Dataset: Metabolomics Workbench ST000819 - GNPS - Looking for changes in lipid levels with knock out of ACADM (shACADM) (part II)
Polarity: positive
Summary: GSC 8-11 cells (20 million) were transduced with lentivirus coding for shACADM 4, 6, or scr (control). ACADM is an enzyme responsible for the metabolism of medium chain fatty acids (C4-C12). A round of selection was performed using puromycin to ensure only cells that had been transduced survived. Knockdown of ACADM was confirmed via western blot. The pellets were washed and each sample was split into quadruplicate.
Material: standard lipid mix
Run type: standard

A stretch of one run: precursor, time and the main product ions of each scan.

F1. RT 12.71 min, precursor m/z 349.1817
mz: [88.114, 102.128, 185.962, 244.882, 254.903, 277.898, 286.893, 296.915, 314.276, 314.927, 331.953, 332.008, 332.288, 349.184]
I: [24, 49, 20, 22, 45, 22, 53, 142, 72, 116, 121, 22, 52, 999]

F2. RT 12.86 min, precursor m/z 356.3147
mz: [59.063, 88.113, 102.129, 161.096, 165.091, 227.127, 249.187, 253.144, 297.154, 339.207, 339.250, 339.290, 339.326, 356.314]
I: [27, 859, 178, 35, 34, 138, 56, 40, 30, 87, 49, 43, 80, 999]

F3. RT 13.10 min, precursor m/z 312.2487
mz: [88.113, 109.064, 119.088, 137.059, 153.128, 167.143, 183.102, 221.116, 234.939, 259.206, 277.216, 295.191, 295.227, 312.253]
I: [77, 36, 38, 50, 34, 51, 68, 72, 34, 65, 364, 181, 999, 287]

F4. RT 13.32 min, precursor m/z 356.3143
mz: [88.113, 102.129, 161.095, 227.126, 249.185, 253.143, 297.154, 321.274, 339.177, 339.206, 339.254, 339.287, 339.320, 356.315]
I: [999, 226, 35, 164, 69, 50, 42, 55, 49, 103, 63, 63, 45, 937]

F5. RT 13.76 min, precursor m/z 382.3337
mz: [88.114, 102.130, 116.146, 281.107, 321.982, 322.052, 322.205, 323.221, 347.260, 347.296, 365.204, 365.245, 365.294, 365.337]
I: [999, 115, 74, 26, 42, 46, 21, 42, 29, 51, 45, 58, 60, 65]

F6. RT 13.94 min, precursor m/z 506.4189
mz: [88.113, 116.143, 251.095, 471.226, 506.420]
I: [315, 999, 26, 23, 566]

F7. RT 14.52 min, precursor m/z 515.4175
mz: [88.114, 89.008, 102.129, 115.019, 116.145, 125.107, 143.016, 329.215, 413.262, 414.267, 437.208, 455.220, 455.305, 515.414]
I: [124, 15, 68, 19, 22, 32, 170, 202, 30, 60, 73, 135, 11, 999]

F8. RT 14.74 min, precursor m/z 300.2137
mz: [88.113, 89.061, 102.128, 133.086, 177.112, 187.000, 247.169, 247.241, 265.179, 265.215, 265.252, 283.179, 283.227, 283.263]
I: [205, 78, 49, 91, 51, 48, 99, 103, 208, 138, 175, 999, 138, 500]

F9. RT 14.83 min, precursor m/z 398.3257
mz: [74.099, 88.113, 102.129, 116.144, 132.138, 337.966, 338.967, 357.150, 363.325, 381.232, 381.262, 381.336, 381.373, 398.324]
I: [20, 523, 379, 55, 26, 43, 44, 71, 29, 20, 32, 105, 52, 999]

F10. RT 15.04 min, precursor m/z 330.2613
mz: [88.113, 91.055, 102.128, 149.023, 205.085, 239.070, 249.222, 253.216, 277.215, 295.226, 313.143, 313.202, 313.237, 330.261]
I: [107, 666, 42, 999, 410, 64, 27, 29, 164, 291, 979, 61, 237, 306]

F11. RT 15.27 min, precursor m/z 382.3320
mz: [88.113, 102.129, 116.144, 217.930, 261.964, 295.213, 321.997, 323.225, 347.180, 347.257, 365.234, 365.266, 365.306, 365.342]
I: [999, 128, 63, 43, 28, 33, 33, 39, 28, 54, 29, 98, 57, 53]

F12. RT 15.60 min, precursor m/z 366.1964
mz: [88.113, 201.046, 279.093, 331.258, 366.197]
I: [462, 87, 999, 24, 310]

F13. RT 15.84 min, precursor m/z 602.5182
mz: [88.113, 212.115, 537.252, 602.516]
I: [428, 15, 9, 999]

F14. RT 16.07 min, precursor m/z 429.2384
mz: [59.064, 88.114, 102.130, 165.089, 295.195, 309.174, 341.016, 368.902, 368.971, 368.986, 369.192, 371.160, 383.333, 429.242]
I: [21, 80, 38, 28, 32, 63, 18, 28, 18, 19, 39, 32, 86, 999]

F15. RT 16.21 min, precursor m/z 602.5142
mz: [88.113, 212.119, 602.515]
I: [432, 16, 999]

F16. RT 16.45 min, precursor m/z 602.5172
mz: [88.077, 88.113, 212.115, 507.156, 602.517]
I: [9, 444, 16, 13, 999]

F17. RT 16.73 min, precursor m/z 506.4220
mz: [88.113, 102.127, 116.144, 251.094, 471.226, 506.420]
I: [355, 22, 999, 27, 25, 709]

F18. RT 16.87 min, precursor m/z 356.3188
mz: [59.063, 88.113, 102.129, 121.064, 227.127, 249.183, 253.143, 297.152, 321.275, 339.197, 339.253, 339.291, 339.325, 356.315]
I: [37, 999, 193, 34, 170, 67, 37, 35, 44, 121, 67, 67, 65, 873]

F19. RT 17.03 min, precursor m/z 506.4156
mz: [88.113, 102.129, 116.144, 251.096, 471.228, 506.420]
I: [362, 30, 999, 24, 35, 654]

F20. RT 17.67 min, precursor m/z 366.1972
mz: [88.114, 201.046, 279.093, 331.257, 366.199]
I: [516, 96, 999, 31, 327]

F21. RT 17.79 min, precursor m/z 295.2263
mz: [88.113, 109.068, 161.096, 162.099, 199.028, 201.046, 204.109, 216.949, 221.117, 222.123, 259.207, 277.217, 278.183, 295.224]
I: [36, 28, 65, 81, 30, 31, 43, 42, 32, 62, 57, 247, 78, 999]

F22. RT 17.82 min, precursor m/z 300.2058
mz: [88.113, 89.063, 121.098, 130.937, 133.086, 177.113, 247.168, 247.240, 265.177, 265.214, 265.249, 283.181, 283.221, 283.262]
I: [207, 77, 59, 75, 53, 55, 167, 103, 198, 185, 127, 999, 160, 559]

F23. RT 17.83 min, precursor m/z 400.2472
mz: [74.099, 88.077, 88.113, 132.139, 165.091, 271.160, 300.160, 321.904, 338.965, 383.204, 383.229, 383.274, 383.303, 400.250]
I: [65, 23, 999, 59, 51, 155, 40, 24, 68, 26, 63, 91, 126, 496]

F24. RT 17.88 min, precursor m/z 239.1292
mz: [59.053, 77.042, 88.114, 98.975, 105.034, 119.087, 127.050, 133.088, 155.046, 163.075, 170.079, 197.091, 221.155, 222.155]
I: [123, 80, 152, 58, 406, 68, 115, 56, 74, 999, 63, 182, 96, 82]

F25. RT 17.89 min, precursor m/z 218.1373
mz: [97.989, 98.976, 119.082, 127.071, 140.003, 158.013, 158.995, 159.034, 183.103, 183.142, 200.026, 200.062, 201.115, 218.137]
I: [70, 999, 103, 91, 211, 319, 160, 209, 108, 92, 167, 119, 206, 84]

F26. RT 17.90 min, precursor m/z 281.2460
mz: [98.976, 100.982, 151.032, 158.907, 159.001, 159.026, 160.999, 161.029, 179.102, 202.053, 221.012, 221.061, 245.225, 281.245]
I: [853, 230, 362, 474, 309, 289, 498, 249, 350, 372, 535, 243, 512, 999]

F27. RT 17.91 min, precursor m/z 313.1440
mz: [57.076, 59.065, 65.038, 91.055, 149.023, 205.085, 212.120, 239.077, 253.143, 277.217, 278.220, 295.210, 296.228, 313.148]
I: [44, 133, 53, 826, 999, 431, 57, 60, 52, 81, 147, 65, 344, 614]

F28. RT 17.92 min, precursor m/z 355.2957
mz: [59.063, 88.113, 91.055, 102.093, 102.128, 103.078, 152.059, 166.072, 211.095, 234.887, 234.902, 251.007, 256.954, 338.199]
I: [999, 77, 23, 97, 24, 73, 133, 93, 139, 37, 110, 152, 77, 132]

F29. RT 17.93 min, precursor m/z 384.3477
mz: [88.114, 100.113, 102.129, 175.134, 227.132, 255.125, 323.985, 326.289, 349.294, 349.339, 367.254, 367.273, 367.342, 367.361]
I: [999, 103, 73, 71, 65, 230, 66, 105, 72, 81, 165, 165, 136, 169]

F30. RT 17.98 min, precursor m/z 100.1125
mz: [53.042, 55.058, 55.992, 56.053, 58.067, 59.065, 59.072, 71.954, 83.087, 100.114]
I: [52, 875, 24, 24, 55, 61, 25, 27, 749, 999]

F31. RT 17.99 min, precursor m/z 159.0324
mz: [54.989, 55.018, 56.970, 71.957, 97.067, 98.976, 141.092, 159.031]
I: [115, 22, 34, 30, 117, 999, 153, 81]

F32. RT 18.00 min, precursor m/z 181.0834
mz: [54.988, 71.955, 98.976, 140.002, 181.084]
I: [96, 33, 999, 324, 216]

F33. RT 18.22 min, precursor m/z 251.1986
mz: [59.054, 121.027, 149.023, 149.072, 172.939, 177.056, 191.021, 205.091, 205.119, 214.959, 215.179, 232.920, 233.116, 251.201]
I: [63, 294, 999, 47, 70, 185, 53, 51, 102, 82, 112, 62, 313, 554]

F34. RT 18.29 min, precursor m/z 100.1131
mz: [53.042, 54.991, 55.058, 58.066, 59.061, 59.072, 71.956, 83.087, 100.112]
I: [67, 39, 927, 36, 34, 22, 33, 798, 999]

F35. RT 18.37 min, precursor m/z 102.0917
mz: [58.069, 60.049, 60.084, 72.085, 74.098, 102.093]
I: [115, 999, 208, 29, 72, 523]

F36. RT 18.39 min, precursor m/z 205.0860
mz: [84.998, 98.979, 103.006, 118.085, 124.084, 145.054, 146.086, 152.081, 163.970, 170.088, 186.993, 187.058, 187.991, 188.101]
I: [672, 221, 604, 637, 554, 781, 215, 438, 353, 712, 304, 304, 426, 999]

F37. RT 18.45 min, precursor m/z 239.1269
mz: [59.053, 77.041, 98.978, 100.975, 105.034, 127.051, 155.046, 160.994, 163.074, 169.101, 180.981, 197.091, 221.057, 221.154]
I: [124, 81, 210, 105, 370, 86, 103, 91, 999, 88, 127, 293, 84, 108]

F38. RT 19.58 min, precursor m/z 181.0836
mz: [54.989, 71.954, 98.976, 140.001, 181.083]
I: [70, 33, 999, 323, 215]

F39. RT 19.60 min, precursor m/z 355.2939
mz: [59.064, 103.076, 190.908, 199.071, 212.129, 232.958, 234.918, 255.133, 278.148, 295.107, 295.192, 337.205, 337.248, 355.293]
I: [356, 55, 63, 51, 62, 95, 49, 80, 50, 49, 89, 51, 66, 999]
